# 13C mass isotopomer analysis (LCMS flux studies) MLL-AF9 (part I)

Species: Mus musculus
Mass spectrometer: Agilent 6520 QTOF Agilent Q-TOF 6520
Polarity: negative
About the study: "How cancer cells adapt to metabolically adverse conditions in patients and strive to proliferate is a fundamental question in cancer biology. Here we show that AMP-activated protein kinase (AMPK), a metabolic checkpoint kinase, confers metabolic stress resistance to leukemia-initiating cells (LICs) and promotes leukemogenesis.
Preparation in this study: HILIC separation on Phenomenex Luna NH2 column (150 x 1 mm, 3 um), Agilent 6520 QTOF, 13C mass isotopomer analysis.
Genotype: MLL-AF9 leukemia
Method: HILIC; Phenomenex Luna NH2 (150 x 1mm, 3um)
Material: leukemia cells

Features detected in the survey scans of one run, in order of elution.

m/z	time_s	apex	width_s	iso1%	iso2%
360.139	994	2.9e3	13	-	-
162.838	995	1.8e3	217	-	-
196.902	995	1.3e3	66	-	-
243.059	997	1.8e3	9	-	-
346.119	997	1.6e3	9	-	-
132.030	997	1.5e3	16	-	-
472.247	998	1.2e3	15	-	-
317.097	999	3.5e3	11	-	-
674.770	1000	1.7e3	10	-	-
347.091	1000	1.3e3	13	-	-
233.922	1002	1.4e3	24	-	-
440.027	1003	2.1e3	9	27	-
420.007	1004	1.3e3	8	-	-
272.086	1005	1.5e3	20	-	-
309.011	1006	1.2e3	7	-	-
327.035	1007	1.9e3	11	-	-
304.070	1007	1.4e3	7	-	-
276.052	1007	1.3e3	10	-	-
309.005	1007	1.2e3	12	-	-
210.932	1008	2.7e3	30	-	-
262.057	1009	1.9e3	8	-	-
388.129	1009	1.4e3	16	-	-
313.909	1009	1.4e3	6	-	-
274.052	1010	2.7e3	13	-	-
262.055	1010	2.2e3	9	-	-
781.326	1010	2.0e3	9	62	-
214.912	1010	1.5e3	28	-	-
143.106	1012	1.9e3	108	-	-
319.082	1012	1.3e3	8	-	-
488.271	1012	1.2e3	20	-	-
374.976	1013	1.2e3	12	-	-
371.972	1014	1.7e3	12	-	-
410.083	1015	2.7e3	11	-	-
412.080	1015	2.2e3	10	-	-
373.971	1015	1.6e3	12	-	-
113.015	1016	3.9e3	9	-	-
425.089	1016	3.1e3	14	-	-
154.995	1016	2.1e3	12	-	-
115.076	1016	1.3e3	39	-	-
147.028	1017	4.5e3	10	13	-
85.028	1017	4.1e3	8	-	-
425.016	1017	2.8e3	9	22	-
87.007	1017	2.7e3	8	13	-
420.964	1017	1.8e3	9	-	-
192.957	1017	1.8e3	45	-	-
197.805	1017	1.5e3	44	-	-
299.001	1017	1.4e3	7	-	-
406.997	1017	1.4e3	11	-	-
369.019	1018	1.6e3	9	-	-
445.011	1018	1.6e3	9	-	-
407.005	1018	1.4e3	11	-	-
384.995	1018	1.2e3	10	-	-
189.038	1019	2.1e3	6	-	-
404.996	1019	1.5e3	11	-	-
203.057	1021	1.3e3	12	-	-
659.762	1022	1.3e3	10	66	-
160.043	1023	2.6e3	8	-	-
249.033	1024	4.8e3	110	-	-
170.045	1024	4.2e3	10	-	-
324.023	1024	1.8e3	10	-	-
329.093	1024	1.6e3	19	-	-
388.133	1026	2.4e3	10	-	-
195.033	1026	1.4e3	9	-	-
444.136	1026	1.3e3	26	-	-
174.950	1027	3.0e3	54	-	-
131.035	1027	1.9e3	10	-	-
372.132	1027	1.5e3	43	-	-
197.806	1028	1.8e3	56	-	-
214.912	1028	1.6e3	14	-	-
444.130	1028	1.3e3	36	-	-
520.112	1028	1.2e3	30	-	-
422.095	1029	2.9e3	15	-	-
423.094	1029	1.9e3	42	-	-
189.039	1030	3.0e3	14	-	-
635.249	1030	1.9e3	270	-	-
635.353	1030	1.3e3	16	-	-
982.874	1030	1.2e3	6	-	-
489.272	1031	2.2e3	51	-	-
173.003	1032	2.7e3	17	-	-
621.034	1032	2.0e3	11	29	-
177.023	1032	1.2e3	6	-	-
360.144	1032	1.2e3	32	-	-
325.032	1033	3.9e3	109	-	-
545.284	1033	1.5e3	102	-	-
255.232	1034	2.5e3	183	-	-
210.979	1034	1.6e3	8	-	-
147.023	1034	1.3e3	14	-	-
983.063	1034	1.2e3	11	-	-
286.909	1035	1.2e3	14	-	-
271.156	1037	2.4e3	34	-	-
304.064	1037	1.5e3	58	-	-
484.731	1037	1.3e3	11	-	-
517.270	1038	1.9e3	77	-	-
970.467	1038	1.6e3	9	45	-
198.953	1038	1.5e3	51	-	-
214.915	1038	1.5e3	10	-	-
248.039	1038	1.4e3	6	-	-
141.016	1038	1.2e3	76	-	-
327.031	1039	1.8e3	26	-	-
271.099	1039	1.3e3	48	-	-
970.477	1039	1.2e3	11	62	-
620.018	1040	3.5e3	9	-	-
372.137	1040	1.3e3	13	-	-
501.264	1041	2.5e3	168	-	-
444.238	1041	1.5e3	8	-	-
415.176	1041	1.4e3	78	-	-
505.270	1041	1.2e3	52	-	-
117.019	1042	1.6e3	10	-	-
248.043	1043	1.5e3	15	-	-
270.940	1043	1.2e3	45	-	-
330.080	1044	2.0e3	54	-	-
431.174	1044	1.5e3	32	-	-
460.229	1045	1.4e3	59	-	-
196.900	1045	1.3e3	15	-	-
175.042	1046	4.0e3	245	-	-
521.114	1046	1.6e3	39	-	-
136.892	1046	1.4e3	65	-	-
399.051	1046	1.4e3	89	-	-
871.406	1047	2.2e3	10	53	-
347.082	1048	1.8e3	16	-	-
152.985	1049	3.9e3	8	-	-
129.019	1049	2.2e3	12	-	-
271.156	1050	2.4e3	43	-	-
444.235	1050	1.9e3	11	-	-
271.154	1051	2.3e3	14	-	-
173.003	1051	1.9e3	9	-	-
184.984	1051	1.8e3	11	-	-
389.125	1051	1.6e3	36	-	-
289.093	1051	1.3e3	22	-	-
277.931	1052	1.3e3	48	-	-
431.178	1053	1.3e3	33	-	-
372.134	1053	1.2e3	31	-	-
329.092	1054	2.2e3	187	-	-
479.298	1054	2.2e3	12	28	-
488.266	1054	1.7e3	37	-	-
505.273	1054	1.4e3	9	-	-
276.047	1054	1.3e3	37	-	-
261.056	1055	2.0e3	82	-	-
288.067	1055	1.5e3	47	-	-
502.254	1055	1.5e3	86	-	-
210.977	1055	1.2e3	8	-	-
488.271	1056	1.6e3	11	-	-
234.923	1056	1.3e3	27	-	-
401.194	1057	1.3e3	34	-	-
445.223	1057	1.3e3	32	-	-
177.025	1057	1.2e3	27	-	-
388.130	1058	3.0e3	105	-	-
460.227	1058	1.5e3	79	-	-
471.254	1058	1.4e3	58	-	-
276.933	1059	4.6e3	13	-	-
515.282	1059	3.1e3	112	-	-
472.247	1059	2.5e3	112	-	-
210.931	1060	2.6e3	51	-	-
505.269	1060	1.3e3	94	-	-
385.049	1061	3.2e3	13	-	-
288.065	1061	1.5e3	10	-	-
422.105	1061	1.4e3	35	-	-
475.936	1062	1.5e3	8	-	-
519.265	1062	1.4e3	25	-	-
956.975	1062	1.3e3	62	-	-
434.890	1063	1.4e3	15	-	-
327.031	1064	1.7e3	20	-	-
170.997	1065	2.7e3	9	-	-
390.130	1065	1.5e3	8	-	-
315.113	1065	1.3e3	43	-	-
168.989	1066	3.9e3	11	12	-
670.222	1066	2.1e3	465	38	-
195.810	1066	1.2e3	41	-	-
303.078	1066	1.2e3	17	-	-
440.130	1067	3.7e3	9	-	-
311.911	1067	2.2e3	60	-	-
347.088	1067	2.1e3	29	-	-
333.105	1068	1.3e3	69	-	-
444.132	1068	1.2e3	24	-	-
499.277	1069	1.4e3	57	-	-
474.228	1069	1.3e3	44	-	-
545.291	1069	1.3e3	8	-	-
718.804	1070	2.9e3	10	127	-
288.067	1070	1.5e3	61	-	-
440.869	1070	1.4e3	24	-	-
316.064	1070	1.3e3	8	-	-
719.055	1071	4.3e3	11	52	-
248.044	1071	1.7e3	22	-	-
958.745	1071	1.6e3	10	-	-
422.111	1071	1.3e3	18	-	-
274.051	1072	3.0e3	223	-	-
488.269	1072	2.0e3	45	-	-
192.958	1073	1.9e3	50	-	-
327.034	1073	1.7e3	4	-	-
959.076	1074	2.0e3	13	92	-
390.126	1074	1.3e3	13	-	-
424.977	1075	1.6e3	12	-	-
403.177	1075	1.4e3	11	-	-
440.949	1077	3.3e3	11	-	-
476.921	1077	1.7e3	12	-	-
480.969	1077	1.5e3	10	-	-
406.007	1077	1.3e3	12	-	-
448.004	1079	4.6e3	11	18	-
158.924	1079	2.4e3	12	-	-
853.048	1079	2.3e3	7	28	-
408.012	1079	2.1e3	11	19	-
890.998	1079	1.2e3	6	-	-
307.077	1080	1.8e3	20	-	-
286.910	1080	1.4e3	12	-	-
174.986	1080	1.2e3	6	-	-
346.059	1081	3.4e3	8	-	-
521.935	1081	2.2e3	10	-	-
537.907	1081	2.2e3	10	-	-
430.034	1081	1.4e3	11	-	-
304.059	1082	1.4e3	14	-	-
539.907	1082	1.4e3	10	-	-
830.357	1084	2.2e3	13	132	-
486.252	1085	1.6e3	16	-	-
162.837	1086	2.1e3	119	-	-
442.133	1086	1.5e3	41	-	-
831.357	1086	1.3e3	12	-	-
317.095	1087	1.7e3	32	-	-
423.094	1087	1.7e3	71	-	-
160.841	1088	2.2e3	202	-	-
289.093	1088	1.4e3	16	-	-
422.107	1088	1.3e3	48	-	-
417.182	1088	1.2e3	9	-	-
345.088	1089	3.9e3	214	-	-
527.277	1089	1.5e3	104	-	-
390.126	1089	1.3e3	6	-	-
331.103	1090	2.9e3	89	-	-
533.173	1090	1.4e3	10	-	-
195.031	1091	1.9e3	61	-	-
347.091	1092	1.6e3	13	-	-
174.952	1095	2.0e3	38	-	-
443.131	1095	1.9e3	30	-	-
327.034	1095	1.5e3	22	-	-
141.016	1095	1.3e3	165	-	-
445.228	1095	1.2e3	13	-	-
210.931	1096	2.6e3	63	-	-
517.269	1096	1.9e3	59	-	-
115.075	1097	1.5e3	194	-	-
446.230	1097	1.3e3	123	-	-
233.924	1097	1.3e3	24	-	-
531.284	1098	1.4e3	23	-	-
316.062	1098	1.2e3	36	-	-
530.287	1099	1.2e3	9	-	-
519.269	1100	1.5e3	62	-	-
431.177	1100	1.3e3	25	-	-
513.295	1101	3.2e3	108	-	-
207.067	1101	1.9e3	292	-	-
277.932	1101	1.5e3	13	-	-
471.255	1102	1.5e3	40	-	-
304.065	1102	1.2e3	19	-	-
136.890	1102	1.2e3	40	-	-
664.326	1102	1.2e3	43	-	-
160.841	1103	2.0e3	26	-	-
358.155	1104	1.9e3	47	-	-
307.081	1104	1.6e3	26	-	-
283.262	1104	1.5e3	19	-	-
331.100	1105	2.6e3	22	-	-
198.953	1105	2.0e3	43	-	-
277.929	1105	1.2e3	51	-	-
294.995	1106	1.4e3	14	-	-
157.123	1107	2.1e3	42	-	-
347.087	1107	1.9e3	36	-	-
248.047	1107	1.2e3	9	-	-
470.255	1108	4.4e3	110	-	-
489.274	1109	2.5e3	80	-	-
529.287	1109	2.5e3	111	-	-
261.058	1109	1.8e3	30	-	-
389.122	1109	1.6e3	53	-	-
401.194	1109	1.4e3	32	-	-
313.906	1110	2.2e3	17	-	-
271.156	1111	2.3e3	158	-	-
503.272	1112	3.0e3	319	-	-
248.042	1113	1.7e3	52	-	-
531.287	1113	1.4e3	14	42	-
415.178	1113	1.3e3	42	-	-
390.130	1114	1.3e3	48	-	-
330.079	1115	1.6e3	23	-	-
283.264	1115	1.4e3	18	-	-
368.999	1117	1.4e3	11	-	-
230.529	1118	2.8e3	14	23	-
522.033	1118	1.7e3	10	27	-
304.063	1118	1.5e3	19	-	-
500.021	1119	2.7e3	7	21	-
488.272	1119	1.5e3	15	-	-
527.276	1119	1.4e3	21	-	-
376.944	1120	1.8e3	8	-	-
519.932	1121	2.6e3	8	-	-
261.056	1121	1.6e3	50	-	-
333.915	1121	1.4e3	30	-	-
340.995	1122	4.5e3	9	-	-
347.091	1122	1.6e3	8	-	-
666.595	1124	1.2e3	11	87	-
191.020	1127	1.7e3	16	-	-
174.986	1127	1.6e3	7	-	-
479.970	1127	1.5e3	8	-	-
563.932	1128	2.2e3	14	-	-
565.932	1129	3.3e3	13	19	-
408.008	1129	2.7e3	13	19	-
547.944	1129	1.3e3	12	-	-
601.894	1130	2.9e3	12	24	-
499.947	1130	1.8e3	11	-	-
997.015	1130	1.6e3	5	-	-
347.086	1130	1.5e3	9	-	-
168.912	1130	1.5e3	14	-	-
192.955	1131	3.8e3	6	-	-
158.924	1131	3.7e3	13	-	-
148.862	1131	3.0e3	25	-	-
524.962	1131	2.3e3	8	42	-
427.020	1131	2.0e3	10	34	-
198.950	1131	1.4e3	5	-	-
327.033	1131	1.2e3	7	-	-
191.017	1133	1.4e3	6	-	-
402.994	1136	3.7e3	13	-	-
556.883	1136	2.1e3	12	19	67
594.841	1136	1.6e3	10	-	-
504.940	1137	1.8e3	13	-	-
235.180	1138	1.5e3	66	-	-
283.261	1139	1.4e3	12	-	-
162.837	1140	2.3e3	172	-	-
766.107	1140	2.0e3	12	-	-
382.546	1140	1.2e3	14	-	-
360.141	1141	1.2e3	18	-	-
249.034	1143	4.0e3	21	-	-
329.089	1143	1.9e3	12	-	-
347.091	1143	1.6e3	95	-	-
304.063	1143	1.3e3	23	-	-
248.042	1143	1.3e3	30	-	-
502.258	1144	1.4e3	66	-	-
390.128	1145	1.4e3	51	-	-
315.113	1145	1.3e3	35	-	-
517.271	1146	1.7e3	34	-	-
234.925	1146	1.3e3	22	-	-
360.147	1146	1.3e3	18	-	-
766.094	1147	2.1e3	9	30	-
330.080	1147	1.7e3	98	-	-
664.327	1147	1.2e3	17	-	-
371.536	1148	3.3e3	12	30	-
380.903	1148	3.1e3	11	-	-
782.035	1148	3.0e3	12	29	-
331.102	1148	3.0e3	114	-	-
529.287	1148	2.4e3	125	47	-
389.124	1148	1.4e3	33	-	-
157.122	1149	2.0e3	206	-	-
499.279	1149	1.4e3	134	-	-
191.019	1149	1.3e3	33	-	-
143.106	1150	1.4e3	93	-	-
195.810	1150	1.4e3	67	-	-
234.923	1150	1.4e3	26	-	-
487.280	1151	4.3e3	299	-	-
197.807	1151	1.9e3	78	-	-
283.263	1153	1.4e3	44	-	-
276.047	1153	1.3e3	38	-	-
362.892	1155	1.2e3	29	-	-
434.891	1156	1.8e3	55	-	-
235.179	1156	1.4e3	10	-	-
471.256	1156	1.4e3	87	-	-
415.175	1156	1.2e3	102	-	-
249.035	1157	4.1e3	111	-	-
327.028	1157	1.2e3	7	-	-
445.227	1159	1.2e3	31	-	-
379.909	1160	1.9e3	29	-	-
261.054	1160	1.4e3	14	-	-
519.267	1160	1.3e3	61	-	-
489.274	1161	2.2e3	183	-	-
174.957	1161	1.6e3	12	-	-
501.264	1162	2.3e3	78	-	-
304.062	1162	1.2e3	21	-	-
486.248	1163	1.7e3	72	-	-
235.180	1163	1.2e3	70	-	-
294.994	1165	1.3e3	46	-	-
327.031	1167	1.3e3	10	-	-
505.270	1167	1.3e3	147	-	-
317.096	1168	1.6e3	45	-	-
458.220	1168	1.6e3	39	-	-
422.107	1168	1.4e3	42	-	-
335.903	1168	1.2e3	15	-	-
517.268	1169	1.7e3	86	-	-
489.270	1172	2.3e3	13	-	-
197.807	1173	1.5e3	22	-	-
196.900	1173	1.4e3	18	-	-
307.081	1173	1.4e3	11	-	-
527.276	1173	1.3e3	69	-	-
460.227	1174	1.5e3	24	-	-
504.270	1175	1.2e3	70	-	-
381.904	1176	1.4e3	26	-	-
423.094	1177	1.6e3	68	-	-
248.043	1177	1.5e3	73	-	-
488.271	1182	1.6e3	60	-	-
347.086	1182	1.6e3	22	-	-
559.936	1182	1.4e3	12	-	-
234.922	1182	1.2e3	6	-	-
288.063	1182	1.2e3	13	-	-
261.057	1184	1.3e3	14	-	-
372.134	1184	1.2e3	65	-	-
307.077	1185	1.5e3	69	-	-
276.047	1186	1.3e3	15	-	-
531.284	1187	1.4e3	135	32	-
263.004	1187	1.2e3	79	-	-
460.230	1189	1.4e3	37	-	-
286.908	1189	1.3e3	9	-	-
277.931	1191	1.6e3	91	-	-
